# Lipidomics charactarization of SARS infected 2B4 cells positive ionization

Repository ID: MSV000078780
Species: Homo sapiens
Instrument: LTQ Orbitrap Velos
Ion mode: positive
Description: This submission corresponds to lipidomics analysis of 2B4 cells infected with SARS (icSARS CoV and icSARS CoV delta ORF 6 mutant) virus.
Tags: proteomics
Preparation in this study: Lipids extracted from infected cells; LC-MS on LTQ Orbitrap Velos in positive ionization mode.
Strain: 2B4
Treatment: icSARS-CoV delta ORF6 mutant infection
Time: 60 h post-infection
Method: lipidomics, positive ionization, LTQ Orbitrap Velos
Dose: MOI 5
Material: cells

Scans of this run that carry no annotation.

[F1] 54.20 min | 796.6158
peaks <- data.frame(MZ = c(183.9985, 184.9826, 591.6546, 613.5925, 614.6227, 615.6378, 616.6249, 634.6394, 655.5786, 736.6388, 737.5576),
  rel_int = c(899, 47, 21, 53, 33, 53, 62, 21, 529, 108, 999))

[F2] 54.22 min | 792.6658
peaks <- data.frame(MZ = c(184.0723, 185.0759, 252.2672, 264.2672, 265.2705, 282.2776, 614.6206),
  rel_int = c(550, 26, 127, 999, 111, 123, 38))

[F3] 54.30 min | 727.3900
peaks <- data.frame(MZ = c(333.3291, 334.3406, 335.3607, 340.0376, 340.9756, 341.9904, 351.3459, 352.3325, 353.3443, 364.3456, 708.5068, 710.2711),
  rel_int = c(207, 73, 147, 111, 78, 129, 769, 332, 559, 32, 26, 999))

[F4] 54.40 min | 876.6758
peaks <- data.frame(MZ = c(184.0299, 184.8768, 577.5464, 592.4333, 603.6071, 691.7539, 735.6853, 745.7336, 858.7754, 859.8090),
  rel_int = c(999, 28, 137, 27, 57, 54, 140, 98, 23, 31))

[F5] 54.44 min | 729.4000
peaks <- data.frame(MZ = c(184.0337, 333.3000, 334.3151, 335.3315, 337.2709, 338.3018, 339.2753, 340.2253, 341.9623, 342.9912, 351.3333, 352.3397, 353.3451, 354.3828, 355.3687, 364.3463, 365.3096, 390.2747, 391.2575, 392.2597, 393.2758, 669.5700, 670.5183, 685.5200, 686.5178, 710.7064, 711.7420, 712.4058),
  rel_int = c(49, 95, 163, 218, 108, 83, 161, 199, 163, 101, 267, 546, 952, 159, 110, 40, 70, 781, 732, 350, 373, 206, 138, 124, 56, 111, 570, 999))

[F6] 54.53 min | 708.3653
peaks <- data.frame(MZ = c(184.0720, 185.0758, 186.0763, 266.2826),
  rel_int = c(999, 274, 138, 22))

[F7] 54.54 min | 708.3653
peaks <- data.frame(MZ = c(184.0310, 185.1043, 186.0757, 323.1794, 339.3233, 351.3419, 352.3626, 397.3985, 398.4206, 552.3937, 565.5954, 566.6218, 567.5908, 584.6603, 652.4711, 663.6431, 672.7326, 689.9306, 690.7612, 691.6706),
  rel_int = c(999, 340, 154, 24, 24, 74, 36, 76, 34, 24, 59, 58, 626, 30, 50, 22, 20, 34, 97, 59))

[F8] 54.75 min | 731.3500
peaks <- data.frame(MZ = c(183.9999, 339.2523, 340.2569, 364.2301, 365.2413, 367.3834, 368.3197, 392.2584, 393.2698, 590.5605, 712.6267, 713.6024),
  rel_int = c(122, 211, 202, 126, 102, 28, 34, 999, 898, 29, 56, 328))

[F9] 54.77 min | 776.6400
peaks <- data.frame(MZ = c(184.0216, 185.0049, 186.0151, 385.2570, 387.2834, 390.2585, 392.2835, 577.5319, 591.5704, 633.6143, 634.6086, 635.6305, 652.6478, 733.5032, 758.6507),
  rel_int = c(999, 266, 91, 205, 38, 95, 603, 23, 104, 47, 59, 539, 121, 37, 106))

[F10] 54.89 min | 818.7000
peaks <- data.frame(MZ = c(184.0178, 185.0126, 185.9946, 434.3217, 633.6132, 759.5595, 799.7395, 800.7217),
  rel_int = c(999, 256, 120, 33, 22, 55, 54, 67))

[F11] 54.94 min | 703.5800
peaks <- data.frame(MZ = c(184.0168, 184.7992, 339.2477, 340.2726, 364.2410, 365.2563, 685.5788),
  rel_int = c(999, 22, 94, 110, 411, 349, 261))

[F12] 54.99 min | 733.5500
peaks <- data.frame(MZ = c(184.0042, 184.9700, 393.3775, 394.2808, 395.2927, 591.6328, 592.5934, 715.5302),
  rel_int = c(999, 163, 34, 36, 22, 22, 284, 27))

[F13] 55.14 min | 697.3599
peaks <- data.frame(MZ = c(305.2773, 323.2857, 339.9528, 641.5533, 678.8536, 680.2449, 680.9117),
  rel_int = c(168, 999, 206, 34, 29, 896, 24))

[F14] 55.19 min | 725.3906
peaks <- data.frame(MZ = c(333.3422, 339.9582, 351.3121, 364.2671, 707.0590, 708.2881),
  rel_int = c(222, 181, 999, 28, 22, 633))

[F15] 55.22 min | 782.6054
peaks <- data.frame(MZ = c(184.0051, 363.2676, 390.3141, 391.3202, 392.2713, 393.2806, 420.2957, 421.3229, 599.5156, 602.6132, 620.6074, 641.6071, 723.5064, 724.2097, 764.6077),
  rel_int = c(210, 200, 29, 377, 999, 41, 852, 37, 81, 70, 36, 232, 471, 21, 239))

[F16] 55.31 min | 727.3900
peaks <- data.frame(MZ = c(179.2047, 333.3429, 334.3468, 340.1124, 341.1074, 342.0620, 351.3281, 352.4097, 353.3314, 364.3213, 365.2766, 390.3860, 586.5616, 653.4445, 667.5917, 668.6575, 671.6330, 679.3653, 709.7676, 710.3983),
  rel_int = c(48, 258, 77, 184, 93, 180, 985, 410, 537, 126, 102, 21, 48, 21, 34, 128, 21, 26, 179, 999))

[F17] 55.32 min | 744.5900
peaks <- data.frame(MZ = c(184.0257, 339.2739, 353.3029, 364.2616, 367.3363, 378.2802, 392.2730, 406.3011, 420.3380, 504.4165, 603.5554, 726.6044),
  rel_int = c(906, 80, 53, 43, 32, 114, 174, 363, 85, 59, 999, 110))

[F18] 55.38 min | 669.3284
peaks <- data.frame(MZ = c(277.3112, 283.2206, 284.0758, 295.2466, 311.2709, 339.9569, 385.1754, 544.4980, 545.4389, 557.4714, 612.5513, 613.4832, 650.6426, 651.6829, 652.3334),
  rel_int = c(90, 69, 24, 898, 100, 222, 49, 41, 54, 79, 40, 702, 467, 447, 999))

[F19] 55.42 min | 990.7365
peaks <- data.frame(MZ = c(384.3370, 441.2278, 622.4933, 631.6385, 638.7396, 648.6122, 653.6547, 666.8240, 681.1766, 691.6079, 704.7717, 718.8617, 738.5078, 746.7286, 829.0682, 844.6681, 854.7586, 889.5560, 895.6475, 896.7346, 902.3521, 908.5864, 925.7103, 945.2981, 955.6995, 972.8832, 973.7255, 976.5195),
  rel_int = c(176, 200, 195, 244, 164, 523, 176, 341, 193, 189, 194, 289, 132, 181, 275, 173, 295, 191, 150, 142, 126, 128, 126, 139, 356, 999, 521, 160))

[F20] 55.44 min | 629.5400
peaks <- data.frame(MZ = c(187.1005, 201.2079, 262.2390, 263.2057, 264.2361, 265.2173, 267.2353, 271.1901, 289.2224, 305.2878, 313.2336, 327.2463, 341.2936, 342.2969, 343.3013, 345.2711, 346.2624, 361.2645, 387.2998, 389.3213, 537.5627, 555.5389, 573.5425, 594.6074, 599.7025, 610.6696, 611.6243, 612.5867),
  rel_int = c(37, 37, 87, 43, 291, 84, 72, 161, 199, 44, 77, 55, 999, 369, 223, 486, 43, 64, 43, 49, 89, 111, 103, 46, 50, 222, 700, 138))

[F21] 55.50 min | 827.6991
peaks <- data.frame(MZ = c(184.0541, 185.0185, 628.6113, 684.6840, 685.6551, 686.6663, 809.7740),
  rel_int = c(999, 50, 85, 24, 41, 290, 168))

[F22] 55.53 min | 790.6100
peaks <- data.frame(MZ = c(183.9992, 184.9950, 185.9970, 605.5671, 649.5352, 731.5229, 772.6763, 790.6102),
  rel_int = c(999, 141, 39, 795, 113, 21, 24, 24))

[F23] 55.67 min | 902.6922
peaks <- data.frame(MZ = c(184.0000, 592.5532, 603.5580, 719.7551, 843.6779, 884.7046, 885.8376),
  rel_int = c(999, 75, 109, 58, 20, 21, 64))

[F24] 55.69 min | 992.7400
peaks <- data.frame(MZ = c(309.0858, 341.3787, 353.3092, 376.0635, 383.6804, 456.2649, 607.5093, 617.5934, 628.7604, 629.8725, 649.7507, 650.6962, 666.9584, 668.7432, 691.6337, 719.8599, 723.5164, 774.7866, 792.2860, 812.7460, 848.9623, 886.4893, 893.0645, 894.5408, 907.5713, 932.8740, 974.9000, 976.0189),
  rel_int = c(229, 73, 138, 74, 69, 88, 122, 79, 86, 103, 171, 86, 80, 210, 190, 80, 90, 65, 394, 110, 126, 127, 68, 75, 216, 190, 999, 505))

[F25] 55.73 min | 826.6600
peaks <- data.frame(MZ = c(184.0073, 184.9664, 627.5652, 641.5840, 683.6406, 684.6279, 685.6320, 767.5231, 808.7497),
  rel_int = c(974, 37, 434, 27, 39, 79, 999, 40, 28))

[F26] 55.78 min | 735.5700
peaks <- data.frame(MZ = c(184.0216, 184.9930, 185.9561, 321.9864, 361.3489, 379.3791, 611.5866, 717.5680, 718.4361),
  rel_int = c(999, 185, 20, 60, 101, 263, 20, 28, 156))

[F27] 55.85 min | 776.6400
peaks <- data.frame(MZ = c(184.0030, 184.9890, 186.0326, 385.2564, 387.2634, 390.2539, 392.2678, 577.5454, 591.5527, 634.6287, 635.6212, 652.6422, 733.5334, 758.5797),
  rel_int = c(999, 259, 86, 294, 59, 145, 840, 46, 176, 25, 243, 72, 41, 156))

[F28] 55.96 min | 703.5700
peaks <- data.frame(MZ = c(184.0609, 339.2883, 340.2830, 364.2544, 365.2543, 685.5880),
  rel_int = c(999, 69, 91, 313, 287, 232))

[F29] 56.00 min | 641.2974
peaks <- data.frame(MZ = c(267.2174, 283.2979, 292.2655, 339.9669, 355.3100, 585.5281, 604.6950, 622.6729, 624.0155),
  rel_int = c(333, 23, 38, 114, 39, 38, 20, 696, 999))

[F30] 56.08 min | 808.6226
peaks <- data.frame(MZ = c(184.0393, 389.2878, 392.2965, 417.3429, 420.3092, 420.9630, 446.3523, 628.6481, 646.6518, 667.6251, 749.5309, 790.6392),
  rel_int = c(120, 320, 106, 55, 999, 55, 33, 85, 33, 111, 133, 155))

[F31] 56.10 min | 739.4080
peaks <- data.frame(MZ = c(265.2097, 303.2390, 339.9440, 347.3261, 365.3394, 378.2570, 379.2359, 401.2007, 475.3331, 598.5637, 603.5414, 615.6044, 720.7850, 721.7409, 722.3772),
  rel_int = c(59, 35, 190, 266, 999, 38, 41, 23, 27, 37, 85, 21, 22, 89, 413))

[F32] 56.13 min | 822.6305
peaks <- data.frame(MZ = c(184.0055, 184.9221, 460.3602, 523.5782, 549.5306, 551.5303, 554.4575, 577.5628, 637.5458, 639.5332, 642.6099, 644.7303, 660.6942, 681.6145, 682.6487, 763.5756, 764.6213, 779.5767, 804.5035, 805.5106),
  rel_int = c(999, 48, 61, 64, 99, 84, 23, 41, 72, 27, 194, 26, 100, 788, 26, 494, 173, 77, 77, 29))

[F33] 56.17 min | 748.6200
peaks <- data.frame(MZ = c(184.0025, 184.9944, 364.2168, 385.2642, 607.5740, 730.5388),
  rel_int = c(999, 49, 138, 49, 129, 21))

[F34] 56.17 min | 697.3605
peaks <- data.frame(MZ = c(305.2407, 323.2910, 339.9857, 641.5284, 678.8111, 680.2486, 680.9660),
  rel_int = c(163, 999, 252, 37, 76, 934, 23))

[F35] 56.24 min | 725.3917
peaks <- data.frame(MZ = c(333.3243, 339.9545, 351.3098, 361.2356, 362.2347, 364.2398, 365.2167, 666.4936, 669.5690, 682.5411, 706.9163, 708.2340),
  rel_int = c(243, 175, 999, 43, 46, 137, 110, 82, 23, 21, 23, 659))

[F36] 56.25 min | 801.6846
peaks <- data.frame(MZ = c(184.0019, 185.0099, 640.6024, 661.6198, 759.6010, 784.6899),
  rel_int = c(999, 134, 80, 106, 39, 152))

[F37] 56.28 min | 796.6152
peaks <- data.frame(MZ = c(183.9879, 184.9482, 392.2615, 405.2960, 459.2236, 523.4485, 604.5962, 613.6317, 616.6325, 618.5996, 634.6343, 655.5783, 736.5897, 737.5395, 738.5731, 753.5648, 778.5930, 779.5995),
  rel_int = c(999, 48, 155, 71, 41, 36, 30, 29, 470, 54, 185, 645, 55, 696, 43, 47, 59, 44))

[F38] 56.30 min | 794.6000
peaks <- data.frame(MZ = c(184.0603, 185.0342, 264.2586, 434.3632, 523.4807, 526.4085, 613.6962, 614.6646, 632.7148, 653.6133, 654.2437, 735.6076, 776.5640),
  rel_int = c(999, 28, 23, 64, 34, 26, 26, 58, 27, 527, 22, 315, 31))

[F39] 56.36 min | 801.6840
peaks <- data.frame(MZ = c(184.0261, 185.0198, 660.6230, 783.7098),
  rel_int = c(999, 30, 120, 142))

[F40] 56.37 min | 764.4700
peaks <- data.frame(MZ = c(184.0287, 185.0318, 186.0427, 322.0101, 323.0153, 378.3118, 389.4122, 390.4072, 407.4142, 408.4260, 623.5475, 640.6490, 745.7132, 746.7347, 747.4723),
  rel_int = c(603, 161, 80, 227, 60, 29, 158, 418, 362, 999, 144, 123, 23, 106, 386))

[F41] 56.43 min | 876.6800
peaks <- data.frame(MZ = c(184.0217, 184.8406, 526.3684, 566.5090, 577.5558, 603.6286, 691.6607, 735.6743, 817.6912, 858.5081, 859.8591),
  rel_int = c(999, 22, 56, 23, 283, 126, 48, 122, 30, 21, 63))

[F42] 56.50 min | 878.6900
peaks <- data.frame(MZ = c(183.9933, 185.0043, 577.6064, 578.5955, 579.6569, 592.4425, 605.6383, 737.6965, 747.6407, 761.6957, 861.6610),
  rel_int = c(999, 49, 61, 21, 82, 36, 53, 57, 40, 34, 28))

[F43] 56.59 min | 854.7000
peaks <- data.frame(MZ = c(184.0111, 185.0149, 186.0470, 655.6016, 671.7589, 674.6782, 692.7088, 712.7453, 713.7050, 731.6375, 794.6443, 795.6515, 796.7645, 811.6050, 812.6771, 819.5280, 835.6214, 836.7064, 837.6589, 854.7005),
  rel_int = c(504, 88, 23, 155, 21, 169, 50, 25, 148, 27, 275, 393, 105, 159, 74, 26, 23, 999, 79, 339))

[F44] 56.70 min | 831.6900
peaks <- data.frame(MZ = c(184.0076, 185.0004, 186.0156, 668.7050, 669.6967, 705.5107, 813.7270),
  rel_int = c(999, 90, 41, 36, 227, 28, 234))

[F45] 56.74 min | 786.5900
peaks <- data.frame(MZ = c(184.0058, 184.8197, 391.2991, 447.3851, 522.3470, 624.6553, 645.6278, 768.6484),
  rel_int = c(999, 24, 28, 27, 22, 131, 178, 27))

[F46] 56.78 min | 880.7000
peaks <- data.frame(MZ = c(184.0025, 185.0136, 186.0245, 506.5830, 579.6465, 593.5775, 594.5797, 607.6995, 621.6392, 739.7087, 749.7159, 793.5291, 837.7030, 862.5956, 863.5295),
  rel_int = c(999, 258, 79, 36, 30, 27, 27, 25, 26, 58, 36, 26, 28, 49, 388))

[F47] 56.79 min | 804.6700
peaks <- data.frame(MZ = c(183.9969, 184.9843, 186.0660, 385.2328, 420.2661, 605.5643, 619.5317, 663.5986, 745.5280, 761.6051, 786.5271),
  rel_int = c(999, 243, 69, 38, 119, 160, 25, 33, 37, 22, 56))

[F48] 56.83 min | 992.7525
peaks <- data.frame(MZ = c(341.3560, 668.6175, 669.3511, 764.3790, 830.7402, 856.6183, 974.7521, 975.7233, 983.0764),
  rel_int = c(24, 999, 60, 23, 386, 101, 141, 51, 26))

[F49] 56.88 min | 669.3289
peaks <- data.frame(MZ = c(295.2281, 339.9685, 613.4196, 632.7178, 633.6575, 650.6652, 651.6351, 652.2706),
  rel_int = c(109, 38, 29, 24, 22, 999, 790, 135))

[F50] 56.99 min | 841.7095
peaks <- data.frame(MZ = c(184.0201, 656.5696, 700.6603, 717.6368, 718.6348, 781.6084, 782.5873, 823.7275),
  rel_int = c(999, 77, 27, 67, 27, 24, 35, 289))

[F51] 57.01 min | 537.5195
peaks <- data.frame(MZ = c(99.1204, 113.0996, 123.0526, 125.1540, 127.1030, 137.0629, 141.0951, 151.1523, 155.1076, 165.1522, 169.1345, 183.1706, 225.1818, 239.2043, 253.2796, 263.2495, 270.3407, 281.2354, 282.1082, 291.2307, 297.2680, 309.2827, 313.3286, 504.1944, 518.5800, 520.0347, 521.1579),
  rel_int = c(91, 80, 52, 21, 116, 56, 202, 47, 254, 24, 190, 107, 453, 168, 23, 254, 31, 999, 42, 20, 339, 60, 25, 86, 44, 452, 74))
